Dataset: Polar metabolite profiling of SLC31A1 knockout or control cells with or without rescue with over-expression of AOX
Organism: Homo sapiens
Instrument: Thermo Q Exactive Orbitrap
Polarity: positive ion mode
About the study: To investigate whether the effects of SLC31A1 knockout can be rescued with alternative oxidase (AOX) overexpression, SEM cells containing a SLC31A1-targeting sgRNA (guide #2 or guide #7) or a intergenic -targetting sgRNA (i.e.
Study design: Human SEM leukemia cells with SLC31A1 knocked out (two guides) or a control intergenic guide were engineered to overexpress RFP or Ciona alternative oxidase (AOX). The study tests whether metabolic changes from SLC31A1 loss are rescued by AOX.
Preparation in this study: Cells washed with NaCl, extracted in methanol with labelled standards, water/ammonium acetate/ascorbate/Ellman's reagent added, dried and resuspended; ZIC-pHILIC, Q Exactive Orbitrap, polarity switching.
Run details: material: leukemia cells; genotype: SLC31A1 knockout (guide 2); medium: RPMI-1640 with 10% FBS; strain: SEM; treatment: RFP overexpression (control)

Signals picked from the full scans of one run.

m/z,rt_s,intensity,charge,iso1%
762.681,1106,6.5e4,-,-
444.794,1106,6.4e4,-,-
886.682,1106,6.4e4,-,-
112.039,1106,6.1e4,-,-
160.955,1106,5.9e4,-,-
722.665,1106,5.5e4,-,-
122.946,1106,5.3e4,-,-
371.314,1106,4.6e4,-,-
514.803,1106,4.5e4,-,-
536.785,1106,4.1e4,-,-
474.783,1106,4.0e4,-,-
490.822,1106,3.8e4,-,-
366.820,1108,3.7e5,-,-
534.786,1108,1.4e5,-,-
160.908,1108,1.4e5,-,-
702.745,1108,1.3e5,-,-
618.764,1108,1.3e5,-,-
718.720,1108,9.9e4,-,-
696.736,1108,9.7e4,-,-
196.938,1108,8.9e4,-,-
678.699,1108,6.8e4,-,-
694.673,1108,6.4e4,-,-
178.123,1108,5.9e4,-,-
446.767,1108,5.8e4,-,-
572.739,1108,5.7e4,-,-
734.694,1108,5.4e4,-,-
167.154,1108,4.9e4,-,-
346.837,1108,4.6e4,-,-
784.663,1108,4.6e4,-,-
250.051,1108,4.1e4,-,-
500.869,1108,3.8e4,-,-
161.165,1108,3.3e4,-,-
720.718,1108,3.2e4,-,-
195.077,1108,2.6e4,-,-
404.776,1109,3.1e5,-,-
344.839,1109,2.0e5,-,-
574.803,1109,1.9e5,-,-
260.857,1109,1.9e5,-,-
382.794,1109,1.4e5,-,-
164.898,1109,1.1e5,-,-
488.760,1109,1.1e5,-,-
526.715,1109,9.9e4,-,-
550.760,1109,7.9e4,-,-
712.710,1109,6.9e4,-,-
306.882,1109,6.3e4,-,-
330.863,1109,6.0e4,-,-
606.750,1109,5.1e4,-,-
360.813,1109,4.5e4,-,-
490.757,1109,4.2e4,-,-
322.857,1109,4.0e4,-,-
614.754,1109,3.8e4,-,-
270.862,1109,3.5e4,-,-
430.818,1109,3.4e4,-,-
750.714,1109,2.8e4,-,-
338.805,1111,3.8e5,-,-
444.769,1111,2.3e5,-,-
123.055,1111,1.7e5,-,-
590.777,1111,1.2e5,-,-
170.096,1111,1.1e5,-,-
340.803,1111,1.0e5,-,-
466.777,1111,1.0e5,-,-
180.872,1111,7.4e4,-,-
420.750,1111,6.8e4,-,-
650.713,1111,5.4e4,-,-
160.847,1111,5.3e4,-,-
716.656,1111,4.4e4,-,-
504.734,1111,4.3e4,-,-
232.842,1111,4.2e4,-,-
262.855,1111,4.2e4,-,-
276.831,1111,4.0e4,-,-
796.686,1111,3.9e4,-,-
452.801,1111,3.9e4,-,-
756.671,1111,3.9e4,-,-
566.706,1111,3.7e4,-,-
552.734,1111,3.5e4,-,-
648.650,1111,2.7e4,-,-
348.867,1111,2.7e4,-,-
880.673,1111,2.6e4,-,-
218.866,1112,1.1e5,-,-
550.736,1112,9.8e4,-,-
612.755,1112,9.3e4,-,-
203.223,1112,7.7e4,-,-
406.774,1112,7.5e4,-,-
632.675,1112,5.8e4,-,-
384.792,1112,5.0e4,-,-
864.699,1112,4.9e4,-,-
286.835,1112,4.2e4,-,-
528.714,1112,3.9e4,-,-
656.694,1112,3.9e4,-,-
672.696,1112,3.8e4,-,-
142.123,1112,3.4e4,-,-
610.692,1112,3.3e4,-,-
199.169,1112,2.9e4,-,-
258.884,1112,2.7e4,-,-
530.777,1112,2.7e4,-,-
96.928,1114,3.1e5,-,-
300.811,1114,1.4e5,-,-
634.738,1114,9.0e4,-,-
656.721,1114,7.5e4,-,-
628.730,1114,7.0e4,-,-
780.717,1114,6.6e4,-,-
460.743,1114,6.1e4,-,-
354.779,1114,5.9e4,-,-
818.675,1114,4.7e4,-,-
160.957,1114,4.2e4,-,-
294.227,1114,4.0e4,-,-
238.891,1114,3.9e4,-,-
544.753,1114,3.7e4,-,-
130.142,1114,3.6e4,-,-
482.751,1114,3.6e4,-,-
163.075,1114,3.5e4,-,-
184.074,1114,3.3e4,-,-
237.196,1114,2.6e4,-,-
393.290,1115,4.9e4,-,-
212.912,1115,4.5e4,-,-
778.655,1115,3.7e4,-,-
398.768,1115,3.7e4,-,-
783.722,1115,3.2e4,-,-
172.116,1115,2.8e4,-,-
172.919,1115,2.7e4,-,-
156.945,1117,7.0e4,-,-
144.975,1117,4.8e4,-,-
840.652,1117,3.5e4,-,-
167.107,1117,2.6e4,-,-
136.076,1117,2.5e4,-,-
868.646,1118,3.1e4,-,-
602.730,1118,3.0e4,-,-
239.148,1120,5.3e4,-,-
90.055,1120,3.4e4,-,-
193.144,1120,3.2e4,-,-
131.107,1120,2.8e4,-,-
122.006,1120,2.7e4,-,-
336.871,1120,2.5e4,-,-
954.688,1122,3.0e4,-,-
452.814,1123,2.7e4,-,-
213.160,1125,8.3e4,-,-
176.092,1125,4.0e4,-,-
217.106,1125,3.4e4,-,-
228.232,1125,3.3e4,-,-
174.076,1126,4.6e4,-,-
133.069,1126,2.4e4,-,-
150.055,1128,2.6e4,-,-
128.959,1129,8.2e4,-,-
854.734,1129,4.0e4,-,-
128.960,1129,3.1e4,-,-
626.835,1129,2.8e4,-,-
128.993,1129,2.6e4,-,-
710.816,1129,2.5e4,-,-
398.844,1131,3.4e4,-,-
814.719,1131,2.9e4,-,-
838.758,1132,3.3e4,-,-
402.881,1134,1.3e5,-,-
670.801,1134,6.9e4,-,-
916.739,1134,3.5e4,-,-
792.734,1134,3.0e4,-,-
960.697,1134,2.6e4,-,-
104.071,1135,7.7e4,-,-
608.776,1135,5.4e4,-,-
674.741,1137,4.7e4,-,-
436.840,1137,3.6e4,-,-
275.913,1137,3.4e4,-,-
380.873,1139,3.2e5,-,-
502.813,1139,1.5e5,-,-
692.779,1139,5.5e4,-,-
652.765,1139,4.8e4,-,-
508.846,1139,4.8e4,-,-
736.746,1139,4.2e4,-,-
530.830,1139,3.8e4,-,-
676.804,1139,3.4e4,-,-
592.802,1139,3.2e4,-,-
245.234,1139,3.1e4,-,-
820.730,1139,3.0e4,-,-
922.747,1139,3.0e4,-,-
900.763,1139,2.8e4,-,-
714.763,1140,6.0e4,-,-
732.799,1140,4.9e4,-,-
314.902,1140,4.5e4,-,-
754.777,1140,3.3e4,-,-
816.781,1140,3.3e4,-,-
614.806,1140,3.0e4,-,-
798.744,1140,2.8e4,-,-
394.851,1140,2.7e4,-,-
240.142,1140,2.5e4,-,-
446.845,1142,2.0e5,-,-
486.838,1142,1.1e5,-,-
424.863,1142,9.8e4,-,-
163.133,1142,8.4e4,-,-
486.864,1142,6.8e4,-,-
570.845,1142,5.9e4,-,-
592.827,1142,3.8e4,-,-
654.826,1142,3.4e4,-,-
636.791,1142,3.3e4,-,-
716.825,1142,3.2e4,-,-
698.788,1142,3.1e4,-,-
658.772,1142,3.0e4,-,-
250.988,1142,2.5e4,-,-
858.680,1142,2.5e4,-,-
568.782,1143,1.2e5,-,-
552.811,1143,9.0e4,-,-
630.781,1143,6.3e4,-,-
151.097,1143,6.3e4,-,-
632.843,1143,4.0e4,-,-
206.943,1143,3.0e4,-,-
144.066,1143,3.0e4,-,-
153.091,1143,2.7e4,-,-
720.774,1143,2.4e4,-,-
938.723,1145,2.9e4,-,-
776.760,1145,2.8e4,-,-
195.088,1145,2.8e4,-,-
294.227,1145,2.7e4,-,-
548.866,1146,3.7e4,-,-
286.928,1146,3.6e4,-,-
292.908,1148,4.0e4,-,-
313.143,1149,4.9e4,-,-
484.895,1149,4.1e4,-,-
139.050,1151,3.7e4,-,-
146.980,1151,2.9e4,-,-
168.123,1153,2.8e4,-,-
480.817,1153,2.8e4,-,-
358.879,1154,2.7e4,-,-
226.180,1157,1.2e5,-,-
208.154,1157,6.0e4,-,-
374.853,1157,2.9e4,-,-
240.931,1159,2.6e4,-,-
308.882,1168,4.4e4,-,-
284.837,1168,3.1e4,-,-
146.081,1170,9.3e4,-,-
141.051,1170,3.6e4,-,-
216.868,1170,2.8e4,-,-
414.845,1170,2.4e4,-,-
195.123,1171,1.1e5,-,-
172.133,1171,8.5e4,-,-
324.855,1174,2.5e4,-,-
338.852,1176,2.6e4,-,-
242.910,1179,4.6e4,-,-
160.097,1179,2.6e4,-,-
382.843,1179,2.5e4,-,-
202.918,1181,7.0e4,-,-
316.870,1181,3.1e4,-,-
143.040,1182,2.5e5,1,6
239.139,1182,1.7e5,-,-
241.155,1182,4.0e4,-,-
194.085,1184,3.1e4,-,-
234.923,1184,3.0e4,-,-
322.878,1185,2.7e4,-,-
165.068,1187,3.8e4,-,-
394.846,1187,3.3e4,-,-
217.107,1187,2.9e4,-,-
312.900,1190,8.4e4,-,-
390.876,1190,7.0e4,-,-
226.937,1192,5.6e4,-,-
125.038,1192,3.1e4,-,-
163.033,1192,2.5e4,-,-
182.078,1193,1.3e5,-,-
244.191,1193,8.1e4,-,-
219.983,1193,4.7e4,-,-
400.855,1193,4.3e4,-,-
422.864,1193,4.3e4,-,-
179.990,1193,2.7e4,-,-
123.040,1195,1.8e5,-,-
179.061,1195,1.3e5,-,-
137.050,1195,7.4e4,-,-
166.064,1195,4.9e4,-,-
188.176,1195,3.7e4,-,-
300.896,1195,3.7e4,-,-
460.821,1195,3.3e4,-,-
102.013,1195,3.2e4,-,-
180.045,1195,2.7e4,-,-
360.864,1195,2.6e4,-,-
164.067,1196,3.4e5,-,-
161.050,1196,2.7e5,-,-
218.949,1196,8.4e4,-,-
315.970,1196,8.1e4,-,-
362.897,1196,6.7e4,-,-
239.027,1196,6.1e4,-,-
438.839,1196,5.9e4,1,23
237.993,1196,5.4e4,-,-
190.108,1196,5.3e4,-,-
120.024,1196,3.0e4,-,-
280.983,1196,2.9e4,-,-
378.899,1196,2.8e4,-,-
296.925,1198,1.5e5,-,-
374.902,1198,1.5e5,1,15
197.017,1198,1.4e5,-,-
198.001,1198,6.7e4,-,-
257.038,1198,4.0e4,-,-
215.028,1198,3.7e4,-,-
418.892,1198,3.5e4,-,-
164.930,1198,3.4e4,-,-
340.915,1198,3.1e4,-,-
216.011,1198,2.9e4,-,-
